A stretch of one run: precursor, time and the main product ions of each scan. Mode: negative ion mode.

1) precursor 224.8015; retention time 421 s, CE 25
strong (>30%): 224.8013
medium (5-30%): 126.9031
weak (<5%): 89.0224 94.0125 95.9968 131.0114 157.0099 181.1225

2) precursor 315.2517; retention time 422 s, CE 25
strong (>30%): 315.2514
weak (<5%): 112.9841 144.8897 168.0278 178.8963 178.9573 246.8824 246.9429 287.2198 288.9380

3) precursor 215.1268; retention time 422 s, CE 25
strong (>30%): 215.0077
weak (<5%): 214.9595 214.9687 215.0467 215.0570 215.1257

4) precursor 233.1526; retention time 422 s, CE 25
strong (>30%): 159.0644 164.9236 233.1526
medium (5-30%): 97.0642 100.9244 136.9304 165.0384 188.9410 228.8457
weak (<5%): 116.9190 145.9223 155.9382 187.9347 189.0886

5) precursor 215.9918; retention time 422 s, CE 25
strong (>30%): 215.9911
weak (<5%): 144.0071

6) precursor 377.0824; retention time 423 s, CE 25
strong (>30%): 104.9520 110.9305 161.0443 172.9378 179.0529 240.8651 240.9265 347.8711

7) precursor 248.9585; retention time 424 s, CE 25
strong (>30%): 112.9838
medium (5-30%): 180.9105
weak (<5%): 136.9080

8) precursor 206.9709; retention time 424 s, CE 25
strong (>30%): 162.9809 206.9708
medium (5-30%): 118.9912 161.0435
weak (<5%): 121.0277 138.9993

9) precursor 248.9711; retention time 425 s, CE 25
strong (>30%): 112.9838 248.9712
medium (5-30%): 180.9103
weak (<5%): 136.9078

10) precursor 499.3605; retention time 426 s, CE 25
strong (>30%): 125.0953 187.0948 243.1212 255.2310 261.1325 294.8857 499.3591
medium (5-30%): 97.0638 126.9032 158.9764 168.0395 174.9530 464.1274

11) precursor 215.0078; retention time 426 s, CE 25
strong (>30%): 215.0077
weak (<5%): 214.9586 214.9683 215.0562 215.1265

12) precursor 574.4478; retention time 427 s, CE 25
strong (>30%): 574.4471
weak (<5%): 103.9602 106.0806 114.1077 180.8436 204.1749 230.7865

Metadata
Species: Mus musculus
MS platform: Thermo Q Exactive Plus Orbitrap
Study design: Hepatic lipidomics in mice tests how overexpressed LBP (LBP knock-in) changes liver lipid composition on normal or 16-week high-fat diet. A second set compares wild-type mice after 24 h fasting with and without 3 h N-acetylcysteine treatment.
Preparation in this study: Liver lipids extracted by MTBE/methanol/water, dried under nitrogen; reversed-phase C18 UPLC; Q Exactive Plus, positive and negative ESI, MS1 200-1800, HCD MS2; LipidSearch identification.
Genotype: wild type
Material: liver
Method: negative mode, reversed phase C18
Treatment: normal diet
Time: 16 weeks
Dataset: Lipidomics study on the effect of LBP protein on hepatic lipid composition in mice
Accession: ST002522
